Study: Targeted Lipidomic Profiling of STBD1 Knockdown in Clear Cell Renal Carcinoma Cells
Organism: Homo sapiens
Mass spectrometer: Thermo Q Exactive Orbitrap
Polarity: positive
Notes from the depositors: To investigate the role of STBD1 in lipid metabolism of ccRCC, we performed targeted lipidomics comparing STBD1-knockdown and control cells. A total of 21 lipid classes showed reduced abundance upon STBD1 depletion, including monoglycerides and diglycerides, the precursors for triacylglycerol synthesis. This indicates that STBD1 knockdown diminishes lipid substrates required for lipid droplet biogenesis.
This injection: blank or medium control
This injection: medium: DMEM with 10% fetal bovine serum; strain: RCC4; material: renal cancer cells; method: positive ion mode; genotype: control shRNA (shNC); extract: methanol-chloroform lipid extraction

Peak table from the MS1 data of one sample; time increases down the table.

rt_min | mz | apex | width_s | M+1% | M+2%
1.64 | 408.3684 | 2.6e4 | 16 | - | -
1.64 | 206.1904 | 2.4e4 | 19 | - | -
1.67 | 688.5207 | 1.4e5 | 24 | 38 | -
1.67 | 410.3475 | 1.0e5 | 9 | - | -
1.67 | 363.3101 | 7.5e4 | 9 | - | -
1.67 | 414.3212 | 4.9e4 | 9 | - | -
1.67 | 349.2944 | 4.5e4 | 9 | - | -
1.67 | 419.2761 | 3.1e4 | 6 | - | -
1.67 | 536.1649 | 2.8e4 | 11 | - | -
1.70 | 488.4309 | 1.9e5 | 9 | 31 | -
1.70 | 284.3310 | 1.6e5 | 11 | 27 | -
1.70 | 374.3432 | 1.4e5 | 9 | - | -
1.70 | 424.3630 | 1.4e5 | 11 | 23 | -
1.70 | 732.5471 | 1.0e5 | 12 | 49 | -
1.70 | 652.4177 | 6.2e4 | 8 | - | -
1.70 | 380.3370 | 5.0e4 | 12 | - | -
1.70 | 714.4937 | 5.0e4 | 12 | - | -
1.70 | 454.2773 | 4.7e4 | 8 | - | -
1.70 | 370.2948 | 4.3e4 | 9 | - | -
1.70 | 352.2457 | 3.8e4 | 11 | - | -
1.70 | 299.2216 | 2.5e4 | 11 | - | -
1.70 | 262.1797 | 2.4e4 | 33 | - | -
1.72 | 386.3989 | 2.3e5 | 11 | - | -
1.72 | 670.4675 | 1.8e5 | 13 | 53 | -
1.72 | 330.3201 | 1.6e5 | 9 | - | -
1.72 | 644.4944 | 1.4e5 | 27 | 47 | -
1.72 | 510.4129 | 7.8e4 | 6 | - | -
1.72 | 350.3050 | 7.1e4 | 9 | - | -
1.72 | 692.4496 | 7.0e4 | 11 | - | -
1.72 | 473.4678 | 5.2e4 | 8 | - | -
1.72 | 329.3382 | 3.7e4 | 6 | - | -
1.72 | 200.0406 | 3.3e4 | 22 | - | -
1.75 | 485.2898 | 2.1e5 | 9 | 36 | -
1.75 | 600.4677 | 1.8e5 | 11 | - | -
1.75 | 523.2461 | 1.4e5 | 9 | - | -
1.75 | 364.8535 | 9.9e4 | 20 | 57 | -
1.75 | 507.2714 | 9.5e4 | 8 | - | -
1.75 | 372.2877 | 5.8e4 | 16 | - | -
1.75 | 294.9517 | 5.5e4 | 19 | - | -
1.75 | 492.3643 | 4.9e4 | 6 | - | -
1.77 | 378.3342 | 2.7e5 | 9 | 28 | -
1.77 | 300.3258 | 9.3e4 | 9 | - | -
1.77 | 413.2662 | 5.2e4 | 9 | - | -
1.77 | 293.2948 | 4.9e4 | 6 | - | -
1.77 | 385.2930 | 3.3e4 | 13 | - | -
1.80 | 553.2563 | 3.8e5 | 11 | 39 | -
1.80 | 556.4421 | 2.2e5 | 11 | 33 | -
1.80 | 356.3751 | 1.6e5 | 11 | - | -
1.80 | 260.2370 | 1.0e5 | 6 | - | -
1.80 | 402.3579 | 5.9e4 | 6 | - | -
1.80 | 465.3783 | 5.5e4 | 14 | - | -
1.83 | 562.3165 | 3.3e5 | 10 | 39 | -
1.83 | 518.3216 | 2.8e5 | 8 | 30 | -
1.83 | 569.2301 | 2.6e5 | 11 | 49 | -
1.83 | 307.1174 | 2.0e5 | 10 | - | -
1.83 | 411.1800 | 1.9e5 | 11 | 38 | -
1.83 | 631.6109 | 1.9e5 | 13 | 47 | -
1.83 | 512.4158 | 1.9e5 | 11 | 34 | -
1.83 | 263.1274 | 1.7e5 | 10 | - | -
1.83 | 566.3489 | 1.5e5 | 8 | - | -
1.83 | 314.3415 | 1.5e5 | 11 | - | -
1.83 | 671.3390 | 1.2e5 | 11 | 36 | -
1.83 | 256.1185 | 1.2e5 | 10 | - | -
1.83 | 527.3868 | 1.0e5 | 10 | - | -
1.83 | 560.3111 | 6.8e4 | 8 | - | -
1.83 | 481.3121 | 6.3e4 | 14 | - | -
1.83 | 677.3259 | 5.6e4 | 6 | - | -
1.83 | 368.4254 | 5.2e4 | 8 | - | -
1.83 | 672.5252 | 4.6e4 | 13 | - | -
1.83 | 443.3340 | 4.2e4 | 14 | - | -
1.85 | 589.3276 | 3.9e5 | 11 | 23 | -
1.85 | 575.3117 | 3.8e5 | 11 | - | -
1.85 | 867.5988 | 2.4e5 | 6 | - | -
1.85 | 544.3371 | 2.4e5 | 11 | 23 | -
1.85 | 583.3242 | 1.2e5 | 11 | - | -
1.85 | 687.3560 | 1.0e5 | 10 | - | -
1.85 | 421.3522 | 9.3e4 | 14 | - | -
1.85 | 356.9075 | 8.3e4 | 16 | - | -
1.85 | 355.7999 | 7.9e4 | 8 | - | -
1.85 | 628.4993 | 6.9e4 | 19 | - | -
1.85 | 454.2930 | 6.8e4 | 11 | - | -
1.85 | 352.3073 | 6.7e4 | 6 | - | -
1.85 | 511.3890 | 6.4e4 | 13 | - | -
1.85 | 354.4093 | 4.8e4 | 8 | - | -
1.85 | 328.2564 | 3.9e4 | 13 | - | -
1.88 | 426.3576 | 3.3e5 | 11 | 23 | -
1.88 | 408.2872 | 1.5e5 | 11 | - | -
1.88 | 609.3399 | 1.2e5 | 10 | - | -
1.88 | 319.2994 | 8.8e4 | 7 | - | -
1.88 | 340.3574 | 8.7e4 | 11 | - | -
1.88 | 613.3524 | 8.5e4 | 11 | - | -
1.88 | 326.3050 | 7.0e4 | 16 | - | -
1.88 | 635.3357 | 6.7e4 | 11 | - | -
1.88 | 550.3520 | 6.2e4 | 11 | - | -
1.88 | 755.3431 | 5.2e4 | 10 | - | -
1.88 | 235.1478 | 4.9e4 | 10 | - | -
1.88 | 749.3277 | 4.1e4 | 9 | - | -
1.90 | 392.3130 | 3.9e5 | 11 | 27 | -
1.90 | 256.2996 | 3.3e5 | 9 | 18 | -
1.90 | 242.2840 | 2.6e5 | 9 | - | -
